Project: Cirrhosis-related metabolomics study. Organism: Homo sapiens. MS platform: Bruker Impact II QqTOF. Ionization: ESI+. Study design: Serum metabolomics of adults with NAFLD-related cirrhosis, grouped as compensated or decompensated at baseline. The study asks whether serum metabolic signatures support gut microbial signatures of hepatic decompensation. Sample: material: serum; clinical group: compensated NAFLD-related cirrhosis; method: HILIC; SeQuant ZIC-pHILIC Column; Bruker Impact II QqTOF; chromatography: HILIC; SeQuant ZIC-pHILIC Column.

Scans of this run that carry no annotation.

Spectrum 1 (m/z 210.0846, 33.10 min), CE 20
168.077:100

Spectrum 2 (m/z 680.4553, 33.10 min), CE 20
607.393:23 608.394:11 663.451:100 664.456:47 665.457:11

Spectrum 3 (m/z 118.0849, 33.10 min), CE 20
72.081:100

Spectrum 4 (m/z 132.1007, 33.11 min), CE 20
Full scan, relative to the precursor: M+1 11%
86.096:100

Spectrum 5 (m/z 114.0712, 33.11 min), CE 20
70.065:100

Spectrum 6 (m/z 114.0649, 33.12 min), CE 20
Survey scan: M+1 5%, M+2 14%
70.064:97 114.066:100

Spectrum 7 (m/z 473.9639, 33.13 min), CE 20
464.956:100

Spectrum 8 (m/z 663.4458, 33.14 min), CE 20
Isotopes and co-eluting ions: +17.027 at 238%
663.449:100

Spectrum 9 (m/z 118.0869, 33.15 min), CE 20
70.065:20 72.081:100

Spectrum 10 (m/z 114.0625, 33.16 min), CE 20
70.065:83 114.066:100

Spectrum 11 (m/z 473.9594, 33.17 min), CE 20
464.957:100 473.954:78

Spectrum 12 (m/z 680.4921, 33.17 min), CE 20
607.393:19 663.455:100 664.459:37 665.460:11

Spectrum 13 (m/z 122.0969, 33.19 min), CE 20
122.097:100

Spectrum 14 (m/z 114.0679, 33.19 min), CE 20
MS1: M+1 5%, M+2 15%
70.065:97 114.067:100

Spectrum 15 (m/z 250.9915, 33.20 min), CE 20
196.966:55 223.976:100 241.987:69

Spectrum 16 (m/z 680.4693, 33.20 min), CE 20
607.388:17 608.397:8 663.456:100 664.456:44 665.469:8

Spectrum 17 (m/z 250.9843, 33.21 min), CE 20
196.967:55 223.975:100 241.987:89 250.987:54

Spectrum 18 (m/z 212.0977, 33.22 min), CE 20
89.060:91 212.097:100

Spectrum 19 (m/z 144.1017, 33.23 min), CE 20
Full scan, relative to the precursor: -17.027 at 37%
98.096:100

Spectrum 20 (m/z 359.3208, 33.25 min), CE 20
163.076:100

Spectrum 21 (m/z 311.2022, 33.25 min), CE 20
91.054:100 149.023:25 311.200:59

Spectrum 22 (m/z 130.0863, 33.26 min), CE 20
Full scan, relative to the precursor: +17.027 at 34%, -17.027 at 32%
86.096:100

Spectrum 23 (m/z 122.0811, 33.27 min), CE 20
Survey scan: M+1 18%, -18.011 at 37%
84.044:100

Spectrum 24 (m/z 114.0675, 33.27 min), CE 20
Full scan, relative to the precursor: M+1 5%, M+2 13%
70.065:100 114.066:96

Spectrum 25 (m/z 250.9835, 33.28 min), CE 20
196.965:59 223.976:100 241.986:89 250.987:46

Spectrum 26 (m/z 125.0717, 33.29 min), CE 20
84.044:75 125.071:100

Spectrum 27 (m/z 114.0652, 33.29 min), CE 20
70.066:52 114.066:100

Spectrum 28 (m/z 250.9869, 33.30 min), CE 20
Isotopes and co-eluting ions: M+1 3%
196.966:59 223.976:80 241.986:100 250.986:43

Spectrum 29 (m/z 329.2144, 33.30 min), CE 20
91.054:100 149.023:33

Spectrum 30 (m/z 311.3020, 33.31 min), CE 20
91.054:100 149.022:51

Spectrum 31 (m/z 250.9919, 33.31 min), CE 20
196.966:48 223.976:100 241.987:98

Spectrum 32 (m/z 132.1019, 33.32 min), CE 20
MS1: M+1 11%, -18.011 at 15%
86.096:100

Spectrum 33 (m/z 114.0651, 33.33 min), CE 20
70.065:99 114.067:100

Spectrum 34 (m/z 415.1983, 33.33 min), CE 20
119.085:100

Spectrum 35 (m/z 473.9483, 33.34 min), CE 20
473.956:100

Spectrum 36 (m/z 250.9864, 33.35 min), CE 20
196.965:56 223.977:100 241.988:65 250.987:54

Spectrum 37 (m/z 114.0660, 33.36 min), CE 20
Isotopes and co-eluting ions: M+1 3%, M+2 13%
70.065:97 114.066:100

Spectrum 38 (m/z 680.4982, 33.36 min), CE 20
607.389:18 608.392:8 663.453:100 664.457:47 665.463:15

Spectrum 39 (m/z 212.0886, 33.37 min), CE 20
212.095:100

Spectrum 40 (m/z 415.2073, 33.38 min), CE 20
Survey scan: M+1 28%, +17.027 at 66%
119.086:100
